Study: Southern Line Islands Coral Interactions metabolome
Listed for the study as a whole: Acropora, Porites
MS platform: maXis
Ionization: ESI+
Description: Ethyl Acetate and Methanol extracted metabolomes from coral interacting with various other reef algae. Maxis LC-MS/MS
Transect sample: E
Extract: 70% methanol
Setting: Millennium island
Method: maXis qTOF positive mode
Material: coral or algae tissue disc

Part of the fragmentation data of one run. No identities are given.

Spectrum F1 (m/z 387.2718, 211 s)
[
96.1087,35;
109.0993,32;
123.0478,42;
136.0790,34;
178.1179,43;
181.0007,30;
189.0461,30;
205.1300,100;
205.1598,57;
206.1588,30;
219.0775,37;
221.0557,48;
235.0695,45;
241.1058,45;
253.0569,40;
261.0630,41;
301.8906,52;
309.0843,37;
344.2820,31;
355.2661,33;
358.1870,37;
359.8689,35
]

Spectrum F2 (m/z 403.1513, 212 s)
[
98.0973,13;
103.0388,12;
141.0975,18;
143.1237,13;
157.0598,13;
180.0567,12;
193.0680,13;
194.9448,15;
221.1059,13;
235.0712,12;
236.0652,12;
249.0861,12;
252.0987,100;
253.1059,23;
255.1126,14;
269.1643,15;
281.0799,12;
294.1070,13;
309.8720,14;
311.1100,14;
346.8755,12;
359.1933,15
]

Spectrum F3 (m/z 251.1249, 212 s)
[
130.0437,49;
134.9414,63;
135.9003,41;
139.0787,24;
139.9203,40;
152.9564,47;
158.9286,51;
160.9270,66;
174.0532,57;
183.0548,46;
185.1450,34;
198.9294,100;
199.9169,61;
201.9510,66;
214.9259,29;
216.9352,100;
218.9390,55;
219.9385,20;
229.8833,63;
234.9468,42;
235.8757,47;
235.9490,41
]

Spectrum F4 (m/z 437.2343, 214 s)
[
120.0834,18;
150.1000,14;
164.0732,21;
184.0716,20;
185.0721,16;
212.8653,14;
213.0774,14;
216.8944,23;
241.0979,16;
246.9553,21;
251.9534,15;
261.1854,15;
292.8134,16;
321.1316,17;
329.1633,17;
330.0883,14;
337.8280,20;
342.1805,14;
363.8711,16;
367.1358,15;
431.8698,19;
437.2359,100
]

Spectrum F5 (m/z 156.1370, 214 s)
[
114.0544,23;
115.9668,27;
120.9400,25;
133.9747,26;
138.9476,21;
138.9711,23;
142.0617,20;
143.0721,100
]

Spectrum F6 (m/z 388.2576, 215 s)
[
107.0842,35;
110.0663,26;
120.0159,28;
127.0563,33;
149.0220,67;
164.0703,27;
179.1182,27;
205.1284,100;
206.1319,55;
217.0764,38;
225.1765,39;
255.1196,28;
271.8589,26;
275.1141,31;
287.1605,32;
300.8920,34;
310.8791,31;
313.3756,47;
313.8726,31;
325.8679,26;
327.0798,28;
367.1591,27
]

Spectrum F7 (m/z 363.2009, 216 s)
[
122.0632,100;
123.0392,87;
138.0903,64;
164.9182,73;
167.1082,69;
168.0615,67;
179.1037,83;
184.0745,69;
193.0601,59;
205.1259,70;
226.1122,69;
245.1323,67;
245.9682,92;
249.8949,72;
251.1234,69;
270.8884,70;
271.1210,94;
271.1418,91;
286.8772,72;
299.1398,61;
304.1431,61;
343.1351,64
]

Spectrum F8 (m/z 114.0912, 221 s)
[
52.1945,5;
114.0924,100
]

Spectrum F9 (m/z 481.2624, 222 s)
[
84.9510,5;
138.1253,5;
149.0729,6;
173.8068,7;
182.0683,5;
189.1231,5;
201.0869,6;
226.1182,5;
235.1095,5;
253.1270,6;
268.9820,7;
287.0761,6;
320.3512,6;
336.9071,5;
337.1738,5;
363.7650,7;
370.8637,6;
375.2807,5;
434.1023,6;
434.8117,6;
442.2848,5;
481.2599,100
]

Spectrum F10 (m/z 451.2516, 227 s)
[
180.0651,12;
230.1071,11;
281.1084,9;
299.9232,10;
300.8408,9;
307.1146,10;
325.0708,10;
334.3584,11;
335.8522,13;
341.2549,10;
341.9343,11;
342.2398,11;
344.0500,11;
360.3568,12;
364.3994,12;
364.9086,14;
365.9778,14;
375.3734,13;
377.2575,10;
424.8182,11;
449.1978,18;
451.2514,100
]

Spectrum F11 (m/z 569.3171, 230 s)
[
229.1176,8;
245.1102,9;
319.1764,6;
328.8924,6;
334.3398,9;
337.6706,9;
373.1550,10;
411.4003,8;
413.7005,11;
432.9373,8;
435.0312,9;
436.5020,9;
454.7989,9;
457.2810,8;
460.7862,7;
485.8111,7;
493.8411,6;
495.2087,8;
498.7805,8;
552.3060,11;
567.3419,9;
569.3106,100
]

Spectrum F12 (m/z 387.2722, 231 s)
[
129.1013,12;
131.0010,10;
139.0342,12;
160.9852,14;
169.0975,10;
178.1187,60;
179.1206,11;
190.0847,11;
203.1323,10;
205.1288,100;
211.1525,12;
225.1134,13;
236.1051,11;
242.8997,14;
290.9125,12;
295.1815,10;
299.9021,11;
306.3472,13;
344.2193,14;
360.1484,15;
363.2333,12;
376.9322,11
]

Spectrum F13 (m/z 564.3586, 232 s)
[
133.0838,100;
134.0828,45;
177.1108,85;
185.0422,39;
185.1126,45;
191.1014,34;
221.1415,47;
233.1284,34;
248.0636,39;
259.0891,26;
299.1339,35;
351.1069,34;
393.1979,27;
401.2110,32;
421.0070,29;
439.2840,30;
474.8321,32;
477.3074,34;
481.4078,31;
506.5894,56;
526.1660,33;
531.1829,33
]

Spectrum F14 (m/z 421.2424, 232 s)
[
96.0873,23;
107.0860,24;
113.0743,20;
129.1126,19;
149.0241,21;
155.0460,25;
223.9294,20;
239.0778,21;
246.0677,21;
252.9715,22;
264.1593,23;
266.1427,24;
276.9422,20;
337.2355,19;
350.3652,23;
365.7868,20;
377.8176,20;
384.3683,23;
384.4307,22;
394.8691,20;
419.2151,20;
421.2411,100
]

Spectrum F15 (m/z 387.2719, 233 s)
[
50.0121,10;
149.0240,7;
154.9594,8;
178.1178,25;
179.0035,10;
196.1362,8;
205.1289,100;
206.1317,24;
224.9583,9;
242.1869,7;
272.8736,8;
274.0617,7;
299.0687,9;
310.2368,7;
311.9991,10;
313.8510,8;
318.8636,8;
319.1232,8;
344.9843,8;
348.1931,7;
358.0064,8;
358.8656,11
]

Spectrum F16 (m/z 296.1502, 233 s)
[
95.0212,71;
114.0883,65;
115.0234,79;
129.0471,76;
140.9110,71;
156.9428,79;
169.1416,65;
181.0517,63;
182.9823,76;
183.1358,71;
185.1138,100;
186.0997,71;
194.9089,60;
208.0264,76;
214.8737,65;
234.9171,60;
242.1405,74;
244.1266,61;
247.9666,74;
253.0318,61;
268.1761,65;
271.1011,61
]

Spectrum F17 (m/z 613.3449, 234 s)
[
140.1420,10;
202.0873,10;
337.9748,13;
361.0788,11;
370.2087,8;
372.1912,11;
380.1275,11;
397.2939,10;
431.8744,10;
432.2384,11;
433.0995,10;
437.2889,10;
444.8083,9;
452.9551,8;
474.3603,13;
531.0508,14;
557.1915,9;
557.7460,9;
568.7991,9;
574.2567,10;
609.3950,10;
613.3405,100
]

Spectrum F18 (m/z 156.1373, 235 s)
[
88.9538,48;
89.9496,59;
94.8952,9;
100.0786,72;
100.9486,15;
115.9689,56;
124.9718,58;
130.0666,27;
133.9724,100;
138.9452,39;
140.9489,35;
141.0529,50;
142.9835,46;
143.0787,32;
152.9493,43
]

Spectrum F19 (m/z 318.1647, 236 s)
[
119.0823,35;
126.9711,32;
176.9088,36;
184.1096,34;
198.0755,35;
199.1329,42;
204.9008,45;
205.1287,100;
214.0956,49;
224.8928,36;
233.9665,37;
238.0759,32;
255.8989,55;
262.1257,49;
264.0918,35;
265.0695,41;
274.8993,38;
277.0983,33;
284.1196,32;
298.1782,41;
316.1438,33;
318.1687,57
]

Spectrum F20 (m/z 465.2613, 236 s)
[
117.1012,55;
120.0747,58;
130.0644,51;
142.1209,57;
144.0612,53;
149.1288,72;
201.0784,62;
201.1659,68;
211.1528,54;
219.8976,66;
242.1499,58;
255.9785,58;
266.9363,62;
276.0457,64;
287.0699,51;
302.1263,53;
337.2523,100;
368.8657,54;
376.8168,62;
400.3742,78;
405.0352,51;
412.2821,61
]

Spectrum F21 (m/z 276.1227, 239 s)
[
118.9716,37;
129.0134,32;
133.0526,29;
134.9395,33;
135.0782,49;
140.9159,36;
161.0158,43;
167.0749,34;
170.0981,40;
178.8783,44;
185.0751,48;
185.9208,35;
193.8741,42;
198.1737,36;
198.9256,41;
202.1100,48;
206.2021,40;
212.1142,36;
216.9434,100;
217.0559,48;
234.9510,32;
236.9535,46
]

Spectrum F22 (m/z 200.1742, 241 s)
[
104.9549,39;
115.9624,49;
116.9332,42;
120.9508,36;
122.0126,44;
122.9553,35;
134.9694,37;
135.9608,48;
140.9573,46;
142.0497,35;
148.9441,40;
150.9498,38;
152.9518,37;
156.9329,42;
156.9606,78;
157.9576,43;
158.9686,100;
160.9727,42;
169.9606,42;
174.9710,40;
176.9803,86;
177.0014,42
]

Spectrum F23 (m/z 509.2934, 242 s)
[
174.0955,21;
185.1643,17;
205.1230,19;
212.0590,22;
250.0741,19;
265.0564,18;
283.1307,17;
299.0654,21;
320.1375,17;
327.1192,21;
360.0657,17;
366.9377,17;
374.9067,17;
400.3383,22;
412.2206,18;
415.0054,24;
431.0680,17;
435.8207,21;
439.3137,20;
441.9123,18;
507.2751,20;
509.2947,100
]

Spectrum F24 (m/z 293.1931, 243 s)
[
132.9837,30;
135.1149,38;
160.1280,31;
175.1081,30;
184.1237,48;
193.1223,30;
194.0862,78;
202.1240,77;
207.1262,46;
211.1326,62;
212.0920,91;
213.0994,43;
220.1304,34;
220.8874,31;
230.1037,100;
230.9140,30;
231.1197,34;
243.0738,38;
257.1236,33;
268.1079,37;
272.9561,38;
285.0799,32
]

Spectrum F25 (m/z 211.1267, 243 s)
[
113.0216,62;
114.9683,73;
115.0491,82;
122.9465,73;
124.9772,86;
128.9523,70;
139.0438,65;
143.0359,56;
153.0626,65;
157.1125,89;
158.0519,67;
170.9611,74;
178.9185,53;
179.9449,62;
184.9613,62;
189.0768,76;
189.9286,67;
193.0491,61;
194.0863,100;
195.0703,61;
202.1099,59;
211.1268,55
]

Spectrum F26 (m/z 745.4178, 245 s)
[
135.0041,26;
135.0480,27;
186.1161,25;
203.1665,21;
243.9464,16;
251.1138,22;
284.8580,26;
300.1264,24;
332.1673,24;
380.1466,24;
411.8812,20;
452.8743,20;
532.7442,19;
540.8554,20;
567.3376,21;
569.3115,24;
595.3170,22;
601.2366,31;
666.7587,18;
676.2639,17;
742.3561,19;
745.4249,100
]

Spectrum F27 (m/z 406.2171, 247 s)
[
132.0946,11;
133.0846,11;
164.0758,9;
166.0957,19;
175.0501,11;
205.1316,9;
214.2674,10;
223.0946,9;
260.0482,11;
270.9145,10;
274.0619,12;
282.8629,10;
300.8614,9;
308.1477,9;
317.0822,12;
321.3458,10;
330.8990,12;
359.8802,10;
383.2263,10;
403.1987,10;
404.2184,10;
406.2180,100
]

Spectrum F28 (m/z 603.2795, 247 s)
[
103.0773,22;
209.1101,17;
212.1488,17;
303.1234,17;
326.9033,24;
399.2479,23;
410.7752,16;
417.1897,19;
437.9923,16;
438.1756,17;
438.2131,19;
440.2130,100;
441.2252,29;
441.2723,20;
442.2180,33;
457.8647,17;
463.2079,17;
466.1988,16;
497.1200,21;
508.8503,21;
575.1581,16;
603.2737,21
]

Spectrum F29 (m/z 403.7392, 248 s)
[
71.9256,41;
122.0609,51;
130.0961,42;
133.0827,78;
144.0741,51;
156.9727,36;
177.1171,41;
221.1340,100;
241.0578,37;
256.9697,40;
261.1265,44;
269.1091,43;
269.1385,52;
271.2290,35;
297.0861,51;
301.8978,49;
307.1562,36;
317.2346,34;
328.1386,47;
334.8715,54;
341.0293,50;
381.1834,36
]

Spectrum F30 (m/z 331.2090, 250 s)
[
50.9312,4;
104.1083,35;
107.0305,25;
115.0277,33;
115.0533,35;
129.0493,34;
133.0019,30;
133.1029,26;
141.1047,28;
174.0954,27;
204.1065,33;
220.9434,38;
234.9048,11;
237.0480,24;
251.8743,35;
255.8796,15;
260.9860,27;
296.9110,17;
313.1955,35;
329.1881,32;
331.2088,100
]
